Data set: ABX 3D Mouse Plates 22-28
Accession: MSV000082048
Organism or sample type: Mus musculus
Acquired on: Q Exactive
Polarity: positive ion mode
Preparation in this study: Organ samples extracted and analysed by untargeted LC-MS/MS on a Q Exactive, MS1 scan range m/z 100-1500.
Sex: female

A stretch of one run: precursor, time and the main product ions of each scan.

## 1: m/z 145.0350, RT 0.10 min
84.9598 14
97.0076 5
104.0088 5
118.9675 3
121.9660 12
122.0192 100
123.0226 3

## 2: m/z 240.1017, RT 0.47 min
60.9606 1
84.9598 6
181.0468 4
240.1021 100

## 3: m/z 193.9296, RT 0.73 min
58.0656 34
84.9596 4
107.0489 2
135.0439 100
170.9132 7
188.9247 17
193.9301 13

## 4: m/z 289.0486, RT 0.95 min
56.9652 6
84.9598 12
90.9766 10
174.0236 7
248.8994 16
261.0536 100
273.2877 7
279.0653 17
280.0120 7

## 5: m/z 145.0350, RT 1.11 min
84.9598 15
97.0077 6
104.0087 2
118.0650 3
121.9663 7
122.0192 100
145.0352 3

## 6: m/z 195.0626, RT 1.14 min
58.0656 27
59.0688 3
84.9598 4
107.0488 3
135.0440 100
136.0473 20

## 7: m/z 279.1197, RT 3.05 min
80.9479 14
82.8794 3
84.0190 2
149.0230 4
255.9160 3
279.1196 100

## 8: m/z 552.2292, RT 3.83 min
85.0284 6
184.0728 28
350.8001 6
552.2281 100

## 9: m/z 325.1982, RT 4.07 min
57.9387 4
59.0560 4
64.9778 8
81.8759 4
108.0440 6
142.0607 6
156.0114 12
248.1658 6
325.1979 100

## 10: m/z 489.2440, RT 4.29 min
51.9487 6
63.9732 6
107.1153 6
119.9227 7
129.0824 7
145.8237 7
179.8827 8
269.1053 8
320.7202 7
362.0185 7
369.1945 28
489.2456 100

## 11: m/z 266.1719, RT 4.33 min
78.0970 6
81.0335 8
96.0517 6
105.0704 7
115.0971 6
133.1009 7
233.7507 8
266.1718 100

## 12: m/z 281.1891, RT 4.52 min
57.0339 12
67.0546 33
79.0544 35
81.0700 32
91.0542 19
93.0698 42
95.0490 12
95.0855 16
105.0697 23
107.0856 15
119.0855 20
129.0695 13
147.1166 40
171.1165 17
183.1171 13
197.0959 17
211.1125 28
281.1916 100

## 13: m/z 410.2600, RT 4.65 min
76.9034 9
82.9449 12
129.0546 19
186.1136 9
266.8871 10
276.8658 9
361.6993 12
410.2604 100

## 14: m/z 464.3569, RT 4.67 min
126.0221 100
242.8067 47
306.1291 46
339.2668 86
406.8284 47

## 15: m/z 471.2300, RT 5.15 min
96.0877 2
136.0218 2
200.1370 3
224.2246 2
229.0742 17
243.0900 2
247.0846 9
269.1066 2
285.1003 4
333.1729 52
334.1749 4
351.1840 100
352.1890 2
369.1949 27
370.2000 3
374.2034 2

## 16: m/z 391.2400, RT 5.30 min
57.9245 50
59.0467 57
129.0550 80
145.0662 68
201.9808 63
259.3138 72
309.7281 62
316.0058 78
359.2245 63
359.3643 84
373.1966 100

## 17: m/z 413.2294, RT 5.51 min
51.0541 5
63.9049 6
89.0598 8
101.8661 6
234.2419 6
330.8486 7
413.2286 100

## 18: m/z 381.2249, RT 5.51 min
80.9479 11
84.1192 6
123.9660 6
209.1159 8
381.2211 100

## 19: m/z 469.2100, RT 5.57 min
184.0726 12
213.0788 4
229.0743 33
247.0848 11
285.1002 11
331.1580 23
349.1683 100
350.1730 13
351.0498 3
367.1785 74
368.1777 4
385.1940 4
423.2049 5

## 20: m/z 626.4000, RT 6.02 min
86.0964 10
104.1068 4
184.0731 100
189.0745 3
203.0073 3
262.0806 3
356.1455 16

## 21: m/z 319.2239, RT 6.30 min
84.8888 6
112.8911 6
163.7955 5
203.8421 7
301.2133 13
319.2206 100

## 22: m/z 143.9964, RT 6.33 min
56.9651 4
62.9294 7
70.0128 6
79.0180 24
84.9597 63
88.0231 10
97.0076 8
102.9703 8
103.9555 5
104.0087 4
116.9718 3
117.0694 4
120.0235 9
120.9649 3
121.9660 48
122.0191 100
128.0620 5

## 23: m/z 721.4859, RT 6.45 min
60.0811 2
71.0856 2
86.0965 15
95.0851 2
104.1070 4
124.9997 4
184.0730 100
335.2198 3
353.2297 3
409.2540 3
495.2218 2
721.4797 11

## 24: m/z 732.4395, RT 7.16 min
60.0812 3
79.0542 3
86.0964 36
109.1014 4
124.9994 3
137.0595 5
184.0731 100
240.8623 3
266.8310 3
341.3060 3
408.3721 3
446.8647 3
513.1481 3
549.3759 13
550.3727 3
673.3635 4

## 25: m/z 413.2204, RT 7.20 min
184.0730 4
293.1777 41
311.1885 100
312.1921 11
329.1993 11
334.2055 4
367.2158 15

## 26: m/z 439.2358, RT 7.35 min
81.0700 4
95.0854 2
109.1014 2
145.0861 4
319.1936 100
320.1969 12
337.2044 88
338.2050 8
360.2201 2
393.2312 14

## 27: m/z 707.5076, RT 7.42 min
86.0965 10
93.0695 3
95.0852 3
124.9996 3
184.0731 100
353.2299 13
409.2577 7
465.9105 2
707.4984 8

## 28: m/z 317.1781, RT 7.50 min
56.9651 3
84.9591 2
181.8490 1
309.7905 1
317.1782 100

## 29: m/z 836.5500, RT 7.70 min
81.0696 2
86.0965 23
124.9998 7
146.9819 2
184.0731 100
185.0767 11
341.3026 2

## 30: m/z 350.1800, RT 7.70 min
67.0544 4
72.9373 4
81.0702 3
90.9477 3
99.0803 2
237.0580 3
277.2165 3
303.1031 3
305.1184 13
307.1340 50
308.1395 4
309.1504 100
310.1545 10
325.1458 4
326.1660 3
327.1609 92
328.1635 8
350.1773 9

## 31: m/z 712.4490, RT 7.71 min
60.0810 3
67.0546 4
71.0859 3
81.0699 4
86.0965 33
91.0543 3
93.0699 4
95.0854 4
105.0701 2
109.1009 2
124.9997 2
146.9813 14
184.0731 100
293.2087 9
316.0894 2
334.0779 2
529.3831 14
653.3723 8

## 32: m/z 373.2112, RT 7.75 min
184.0731 2
186.2329 1
304.2993 1
373.2106 100

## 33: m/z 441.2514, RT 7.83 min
321.2096 58
322.2129 6
339.2206 100
340.2243 12
357.2319 6
362.2366 3
395.2473 16

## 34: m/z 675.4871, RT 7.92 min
67.0546 3
71.0858 3
118.0069 2
184.0730 26
201.0123 2
293.2099 3
319.1935 93
320.1971 5
321.2094 38
337.2041 100
338.2103 4
339.2205 89
340.2238 6
357.2343 3
360.2205 3
395.2469 14
444.8125 3
675.4786 4

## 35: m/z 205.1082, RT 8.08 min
72.9374 7
113.9636 100
122.0714 2
131.9741 39
154.9900 9
163.0977 8
205.1079 13

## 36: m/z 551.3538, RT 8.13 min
67.0546 5
213.0729 27
251.0097 5
336.9414 5
551.3529 100

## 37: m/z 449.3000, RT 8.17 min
57.0703 2
81.0698 3
85.1014 3
95.0856 3
98.9841 32
155.0102 69
183.0415 100
355.2456 2

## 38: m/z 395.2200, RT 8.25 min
116.9717 30
116.9843 20
130.9998 23
145.0159 18
158.9948 33
170.9949 18
173.0105 47
174.9900 53
177.0054 38
185.0108 23
187.0253 16
189.0052 54
191.0208 19
195.0674 19
203.0212 20
313.1672 33
331.1779 100
349.1889 56

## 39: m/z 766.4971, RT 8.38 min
60.8873 4
86.0966 50
146.9816 25
184.0732 100
185.0774 15
186.0777 5
583.4343 30
643.1874 5

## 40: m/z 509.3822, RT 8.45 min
55.0547 37
57.0704 10
67.0545 29
69.0702 33
79.0544 17
81.0700 34
83.0856 46
93.0700 16
95.0855 37
97.1011 100
107.0855 30
109.1010 20
121.1010 21
125.0961 96
135.1166 17
189.1121 65
227.1281 25
509.3894 50

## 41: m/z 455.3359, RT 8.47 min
55.0547 44
57.0703 98
67.0545 34
69.0701 26
71.0857 98
79.0543 24
81.0699 52
83.0857 39
85.1011 58
87.0440 100
95.0854 58
97.1012 77
109.1012 37
115.0388 81
123.1165 21
125.0960 45
189.0754 11
341.3052 33

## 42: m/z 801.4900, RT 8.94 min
71.0856 4
86.0963 16
104.1070 2
109.1009 4
124.9993 3
176.9926 3
183.0595 2
184.0732 100
185.0766 9
195.0018 19
313.2726 2
410.7169 3
613.4066 3
629.4682 3

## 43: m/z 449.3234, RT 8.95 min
155.0103 13
183.0419 11
314.7992 6
386.9890 8
449.3225 100

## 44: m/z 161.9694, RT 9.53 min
68.9543 79
105.0335 100

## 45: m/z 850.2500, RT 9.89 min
73.0470 65
91.0573 95
149.0447 15
167.0550 29
223.0637 27
225.0424 28
239.0940 4
281.0503 10
285.0087 63
297.0799 4
299.0607 55
300.0612 4
355.0698 100
359.0277 50
360.0304 3
371.1012 22
373.0810 5
429.0882 15

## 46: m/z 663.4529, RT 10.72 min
57.0703 22
82.0723 4
162.8697 5
259.2592 5
327.0773 27
329.4082 5
331.0372 6
383.1405 28
386.8150 5
439.2028 66
495.2653 100
551.3244 35
607.3865 16

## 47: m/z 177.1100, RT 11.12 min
77.9722 6
135.0925 8
136.0864 21
137.0950 6
151.9038 6
177.1139 100

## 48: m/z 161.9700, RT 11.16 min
71.9576 79
117.9589 76
121.1315 82
122.0837 100

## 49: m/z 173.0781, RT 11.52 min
59.0495 2
118.9673 8
168.9898 2
173.0783 100

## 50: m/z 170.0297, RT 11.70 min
62.9823 11
72.0448 29
89.0708 29
92.0493 10
93.0572 10
127.0608 8
128.9503 27
146.9610 8
170.0301 100

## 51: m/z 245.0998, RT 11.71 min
69.9016 6
80.0089 5
104.8674 5
118.9687 6
163.0977 36
186.1055 6
202.1103 7
203.1299 8
204.0738 11
235.8954 11
245.0997 100

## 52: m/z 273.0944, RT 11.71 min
52.9503 4
167.8931 5
207.7966 5
263.8947 5
273.0942 100

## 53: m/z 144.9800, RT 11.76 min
62.9294 18
103.9554 15
121.9659 100
144.9819 4

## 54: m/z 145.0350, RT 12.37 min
62.9294 5
84.9597 14
90.9477 2
97.0075 5
102.9700 3
103.9553 6
104.0087 4
118.9672 3
121.9660 45
122.0191 100
123.0225 2
126.9554 3
